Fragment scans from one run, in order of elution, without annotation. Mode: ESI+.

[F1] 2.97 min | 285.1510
95.0843 = 7; 110.0642 = 22; 111.0662 = 9; 116.0416 = 9; 128.0759 = 11
137.0652 = 15; 151.0469 = 12; 159.9876 = 11; 177.1357 = 19; 219.1390 = 8
219.1500 = 36; 219.1598 = 22; 220.1596 = 9; 221.1661 = 36; 226.1427 = 8
231.1436 = 8; 237.1611 = 23; 242.1518 = 12; 249.1613 = 100; 250.1606 = 16
267.1100 = 8; 267.1600 = 9

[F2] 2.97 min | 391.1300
109.0389 = 13; 146.0534 = 6; 147.0629 = 8; 176.0967 = 9; 179.1325 = 24
189.0310 = 9; 190.9963 = 23; 192.0647 = 8; 202.1003 = 7; 203.0131 = 9
234.0459 = 8; 239.1503 = 10; 244.1102 = 10; 245.0989 = 100; 245.1138 = 14
257.0798 = 9; 274.0977 = 7; 277.1260 = 6; 292.0705 = 18; 299.0158 = 7
301.0456 = 7; 309.0778 = 12

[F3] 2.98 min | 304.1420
85.0271 = 14; 108.0479 = 100; 126.0571 = 53; 144.0667 = 24; 145.0613 = 24
146.0622 = 13; 149.0260 = 25; 174.0519 = 12; 178.0458 = 14; 188.1281 = 18
206.1464 = 16; 208.1335 = 65; 245.0991 = 15; 245.1641 = 21; 252.0931 = 16
259.1826 = 14; 268.1412 = 19; 268.1593 = 49; 286.0322 = 14; 286.1681 = 61
287.1652 = 14; 304.1418 = 15

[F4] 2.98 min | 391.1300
120.0805 = 5; 133.0729 = 4; 144.0726 = 5; 149.0759 = 5; 151.0586 = 5
230.0712 = 6; 244.1017 = 5; 245.0990 = 100; 246.0976 = 5; 251.0913 = 6
257.0790 = 4; 259.1209 = 9; 282.1839 = 4; 284.1448 = 4; 287.1486 = 4
299.0296 = 5; 310.0927 = 6; 317.1619 = 5; 328.1039 = 8; 356.1776 = 6
374.0933 = 5; 391.1325 = 6

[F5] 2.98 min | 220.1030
83.0873 = 3; 94.0673 = 12; 95.0608 = 5; 110.0618 = 8; 110.0808 = 12
120.0409 = 2; 122.0581 = 3; 132.0748 = 2; 134.0975 = 3; 137.0299 = 2
137.0742 = 4; 138.0559 = 100; 138.0824 = 8; 138.0964 = 5; 139.0576 = 3
146.0643 = 3; 161.0444 = 3; 161.0728 = 3; 161.0822 = 4; 175.1347 = 3
202.0847 = 2; 204.1043 = 3

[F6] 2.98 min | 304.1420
97.0325 = 71; 99.0429 = 28; 108.0419 = 81; 108.0861 = 83; 126.0534 = 64
126.0646 = 63; 143.0921 = 32; 144.0670 = 33; 144.1067 = 31; 190.1041 = 32
208.1291 = 100; 209.1409 = 57; 217.0484 = 44; 223.1065 = 29; 226.1534 = 59
240.0263 = 37; 244.1548 = 49; 245.0116 = 30; 247.1286 = 29; 259.0984 = 34
260.0457 = 36; 268.1538 = 54

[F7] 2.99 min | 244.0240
117.0573 = 84; 117.0723 = 30; 124.0098 = 14; 130.0651 = 21; 130.0738 = 14
142.0672 = 17; 143.0598 = 18; 157.0735 = 19; 158.0703 = 18; 170.0583 = 30
182.0773 = 15; 183.0777 = 27; 185.0666 = 45; 186.0638 = 24; 198.1602 = 17
200.1406 = 17; 201.0462 = 16; 216.0571 = 100; 217.0633 = 18; 226.0412 = 17
226.1413 = 15; 227.1288 = 15

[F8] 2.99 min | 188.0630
68.0251 = 11; 85.0508 = 9; 85.0589 = 10; 91.0519 = 6; 104.0499 = 100
105.0510 = 4; 106.0691 = 7; 112.1144 = 7; 116.0464 = 7; 117.0184 = 6
118.0693 = 5; 128.0623 = 4; 142.0830 = 4; 143.0568 = 6; 144.0499 = 5
144.0859 = 19; 146.0694 = 4; 146.0786 = 5; 160.0239 = 6; 161.0455 = 7
161.0747 = 13; 176.0380 = 5

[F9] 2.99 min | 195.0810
67.0400 = 6; 79.0503 = 9; 83.0881 = 15; 91.0578 = 13; 95.0260 = 100
95.0613 = 98; 96.0457 = 9; 96.0582 = 6; 96.0635 = 6; 97.0373 = 9
108.0475 = 5; 113.0739 = 16; 114.0767 = 8; 117.0366 = 9; 132.0666 = 6
136.0823 = 7; 150.0979 = 10; 152.0424 = 7; 159.0906 = 7; 174.9973 = 8
181.1059 = 6; 193.0215 = 7

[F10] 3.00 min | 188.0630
77.0369 = 10; 81.0482 = 19; 104.0463 = 77; 104.0529 = 100; 104.0571 = 38
106.0643 = 26; 115.0558 = 10; 116.0497 = 20; 119.0751 = 7; 129.9854 = 8
132.0445 = 8; 133.0611 = 7; 144.0442 = 37; 146.0637 = 20; 146.0736 = 15
147.0624 = 9; 148.0396 = 12; 157.1020 = 18; 161.0730 = 23; 172.0438 = 27
173.1096 = 8; 186.0896 = 9

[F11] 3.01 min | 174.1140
69.0692 = 5; 81.0745 = 5; 89.0398 = 4; 91.0592 = 5; 93.0713 = 6
104.0334 = 5; 104.0513 = 6; 105.0567 = 13; 115.0532 = 6; 117.0541 = 6
119.0560 = 5; 130.0609 = 6; 132.0663 = 7; 132.0735 = 8; 133.0479 = 14
133.0544 = 37; 138.1232 = 5; 143.0675 = 6; 159.0550 = 20; 160.0605 = 80
160.0685 = 100; 172.0544 = 4

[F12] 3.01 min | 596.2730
127.0384 = 6; 159.0721 = 19; 160.0836 = 5; 193.0552 = 8; 212.1049 = 7
222.1474 = 100; 225.0819 = 7; 240.1516 = 9; 240.1595 = 25; 258.1694 = 34
277.1850 = 5; 302.9611 = 7; 317.1327 = 7; 372.0614 = 5; 402.2118 = 13
416.2341 = 9; 505.0896 = 8; 552.2676 = 5; 554.1156 = 4; 574.7900 = 4
578.2788 = 65; 579.2963 = 37

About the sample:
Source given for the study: cover crops
Preparation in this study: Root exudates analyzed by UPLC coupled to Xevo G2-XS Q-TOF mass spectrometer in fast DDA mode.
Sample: material: root exudate
Dataset: CoverCrop RootExudates LCMS/MS DDA
